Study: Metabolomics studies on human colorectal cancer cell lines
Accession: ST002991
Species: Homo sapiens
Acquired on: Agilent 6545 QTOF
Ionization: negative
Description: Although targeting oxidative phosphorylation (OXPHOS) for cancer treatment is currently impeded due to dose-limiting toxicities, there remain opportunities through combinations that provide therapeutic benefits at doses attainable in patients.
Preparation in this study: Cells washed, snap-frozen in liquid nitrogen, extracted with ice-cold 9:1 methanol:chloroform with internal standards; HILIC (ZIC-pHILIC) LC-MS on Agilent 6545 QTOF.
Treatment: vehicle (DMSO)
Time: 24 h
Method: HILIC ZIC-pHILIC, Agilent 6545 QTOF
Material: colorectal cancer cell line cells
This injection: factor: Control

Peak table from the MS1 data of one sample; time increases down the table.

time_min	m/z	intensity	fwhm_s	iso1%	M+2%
19.72	282.053	2.7e3	22	-	-
19.73	97.030	6.7e3	28	-	-
19.73	257.029	3.7e3	22	-	-
19.73	97.042	3.6e3	22	-	-
19.74	257.003	5.6e3	22	-	-
19.74	177.056	2.5e3	27	-	-
19.77	562.898	2.5e3	11	-	-
19.78	89.025	3.3e3	27	-	-
19.79	338.948	2.6e3	16	-	-
19.87	417.094	3.6e3	14	-	-
19.87	394.997	2.4e3	18	-	-
19.91	234.023	2.1e3	37	-	-
19.93	204.913	6.4e3	41	-	-
19.93	258.940	3.9e3	60	-	-
19.93	204.930	3.1e3	40	-	-
19.93	281.002	2.4e3	106	-	-
19.96	156.960	2.9e3	13	-	-
19.96	257.927	2.2e3	9	-	-
19.97	234.924	2.9e3	18	-	-
19.98	234.922	2.6e3	18	-	-
20.02	326.850	3.9e3	21	-	-
20.02	382.817	3.2e3	33	-	-
20.03	482.959	2.5e3	24	-	-
20.04	337.925	2.9e3	69	-	-
20.05	306.095	2.3e3	11	-	-
20.06	260.879	4.7e3	39	-	-
20.06	156.960	2.3e3	16	-	-
20.08	342.824	5.4e3	45	-	-
20.11	352.097	2.8e3	22	-	-
20.12	342.846	2.8e3	48	-	-
20.12	464.762	2.1e3	41	-	-
20.15	398.790	3.7e3	101	-	-
20.20	138.942	7.8e3	139	-	-
20.23	120.053	4.7e3	34	-	-
20.25	138.956	3.8e3	62	-	-
20.31	496.708	2.7e3	11	-	-
20.33	220.905	5.7e3	115	-	-
20.33	1047.904	2.9e3	217	-	-
20.40	120.053	4.5e3	13	-	-
20.40	276.872	3.7e3	54	-	-
20.41	414.765	4.2e3	76	-	-
20.41	173.973	2.6e3	53	-	-
20.48	276.853	7.0e3	99	-	-
20.48	458.754	2.2e3	79	-	-
20.49	257.926	2.6e3	29	-	-
20.49	78.977	2.3e3	9	-	-
20.50	220.887	1.1e4	118	-	-
20.51	236.879	7.6e3	70	-	-
20.51	162.952	2.4e3	11	-	-
20.53	496.711	3.3e3	33	-	-
20.56	358.798	6.5e3	89	-	-
20.56	222.885	2.3e3	66	-	-
20.56	394.997	2.2e3	43	-	-
20.58	294.825	2.1e3	45	-	-
20.60	160.965	1.0e4	83	-	-
20.61	238.859	3.7e3	54	-	-
20.61	258.940	3.3e3	27	-	-
20.64	173.026	2.7e3	22	-	-
20.65	374.772	5.1e3	59	-	-
20.65	129.033	3.7e3	24	-	-
20.66	85.030	9.0e3	21	-	-
20.66	154.915	7.4e3	73	-	-
20.66	87.009	5.5e3	21	-	-
20.66	72.981	3.4e3	68	-	-
20.67	72.970	6.2e3	85	-	-
20.67	430.738	2.3e3	65	-	-
20.69	292.827	6.0e3	59	-	-
20.69	85.041	5.0e3	21	-	-
20.70	173.008	4.3e3	27	-	-
20.70	358.820	3.5e3	48	-	-
20.71	129.019	8.2e3	18	-	-
20.71	193.024	2.2e3	18	-	-
20.74	111.021	7.9e3	21	-	-
20.76	292.847	2.9e3	64	-	-
20.76	376.770	2.2e3	58	-	-
20.77	374.794	2.7e3	24	-	-
20.77	414.788	2.1e3	9	-	-
20.78	276.871	2.8e3	11	-	-
20.78	336.817	2.6e3	50	-	-
20.79	192.039	3.2e3	18	-	-
20.79	87.021	3.1e3	19	-	-
20.82	352.077	3.5e3	8	-	-
20.83	134.916	2.1e3	20	-	-
20.88	231.005	2.8e3	139	-	-
20.89	96.960	8.0e3	25	-	-
20.92	360.796	2.7e3	85	-	-
20.96	78.977	2.4e3	11	-	-
20.97	116.973	6.4e3	88	-	-
20.97	374.796	2.2e3	18	-	-
20.98	358.821	3.2e3	45	-	-
21.00	496.711	3.2e3	28	-	-
21.00	281.002	2.2e3	30	-	-
21.05	156.945	2.6e3	20	-	-
21.10	480.736	3.1e3	94	-	-
21.11	162.948	2.2e3	76	-	-
21.12	155.066	2.7e3	59	-	-
21.15	138.956	4.2e3	45	-	-
21.17	352.098	2.5e3	22	-	-
21.20	120.053	6.1e3	29	-	-
21.26	78.977	2.5e3	5	-	-
21.26	337.926	2.4e3	44	-	-
21.26	394.997	2.2e3	12	-	-
21.28	169.098	2.2e3	13	-	-
21.29	111.008	2.1e3	11	-	-
21.31	174.957	3.5e3	35	-	-
21.32	155.067	2.8e3	34	-	-
21.36	174.955	3.9e3	5	-	-
21.36	342.846	2.4e3	39	-	-
21.37	352.097	3.0e3	8	-	-
21.37	603.985	2.1e3	20	-	-
21.39	259.031	7.2e3	23	-	-
21.39	250.976	2.2e3	16	-	-
21.46	144.975	3.6e3	27	-	-
21.47	174.958	4.9e3	7	-	-
21.51	78.978	2.9e3	6	-	-
21.55	326.851	3.3e3	56	-	-
21.55	156.960	2.3e3	19	-	-
21.56	352.098	3.0e3	9	-	-
21.58	100.986	3.1e3	70	-	-
21.62	174.971	3.5e3	11	-	-
21.64	120.053	4.4e3	4	-	-
21.66	144.991	3.0e3	83	-	-
21.68	382.817	2.4e3	56	-	-
21.71	281.003	2.7e3	106	-	-
21.73	560.902	2.9e3	3	-	-
21.74	258.940	3.5e3	43	-	-
21.74	603.985	2.2e3	20	-	-
21.75	174.971	4.7e3	4	-	-
21.79	120.053	4.8e3	8	-	-
21.80	807.989	2.7e3	683	-	-
21.80	100.999	2.3e3	91	-	-
21.81	638.962	2.5e3	18	-	-
21.83	239.158	2.2e3	35	-	-
21.84	601.008	2.8e3	18	-	-
21.85	579.052	5.5e3	9	-	-
21.85	580.028	2.7e3	19	-	-
21.89	188.981	7.3e3	185	-	-
21.89	444.996	2.9e3	24	-	-
21.92	204.913	6.4e3	93	-	-
21.92	156.959	3.9e3	16	-	-
21.92	188.997	3.8e3	184	-	-
21.98	257.931	2.1e3	6	-	-
21.99	258.940	4.1e3	16	-	-
21.99	239.157	2.3e3	17	-	-
22.06	394.998	2.4e3	49	-	-
22.09	120.053	5.2e3	12	-	-
22.09	245.918	2.2e3	43	-	-
22.10	78.977	3.0e3	14	-	-
22.11	330.979	4.0e3	166	-	-
22.11	130.993	2.9e3	117	-	-
22.11	331.001	2.1e3	19	-	-
22.13	163.988	2.1e3	40	-	-
22.15	294.896	2.1e3	16	-	-
22.16	560.899	3.1e3	19	-	-
22.18	417.095	6.2e3	37	-	-
22.18	88.988	3.5e3	115	-	-
22.18	234.941	2.9e3	22	-	-
22.19	238.979	3.2e3	36	-	-
22.21	231.004	2.1e3	33	-	-
22.22	244.906	3.6e3	68	-	-
22.22	310.876	2.6e3	44	-	-
22.24	194.923	4.8e3	25	-	-
22.24	337.926	2.6e3	31	-	-
22.25	352.097	6.2e3	16	-	-
22.25	191.036	2.7e3	47	-	-
22.25	270.939	2.7e3	73	-	-
22.25	199.954	2.2e3	30	-	-
22.27	78.977	2.9e3	4	-	-
22.28	128.022	3.7e3	111	-	-
22.28	238.978	3.5e3	200	-	-
22.28	353.079	3.3e3	34	-	-
22.29	234.923	6.7e3	47	-	-
22.29	331.000	2.2e3	11	-	-
22.33	139.001	2.5e3	5	-	-
22.34	156.960	5.0e3	20	-	-
22.35	257.929	2.5e3	8	-	-
22.38	204.931	3.1e3	39	-	-
22.38	326.030	2.5e3	26	-	-
22.38	293.175	2.5e3	77	-	-
22.38	139.015	2.2e3	4	-	-
22.42	122.982	3.0e3	75	-	-
22.43	267.160	2.3e3	99	-	-
22.47	139.001	3.6e3	20	-	-
22.48	560.900	2.2e3	10	-	-
22.50	120.053	5.9e3	26	-	-
22.50	326.035	2.3e3	16	-	-
22.51	189.032	2.7e3	32	-	-
22.52	353.079	3.7e3	49	-	-
22.52	380.976	3.2e3	51	-	-
22.53	287.953	3.4e3	125	-	-
22.54	435.086	3.2e3	4	-	-
22.55	352.097	6.9e3	8	-	-
22.55	281.107	3.0e3	47	-	-
22.55	128.035	2.5e3	139	-	-
22.55	242.981	2.1e3	16	-	-
22.56	138.986	5.7e3	72	-	-
22.56	326.030	3.2e3	8	-	-
22.60	288.969	5.4e3	128	-	-
22.62	100.934	4.1e3	166	-	-
22.62	353.100	2.2e3	14	-	-
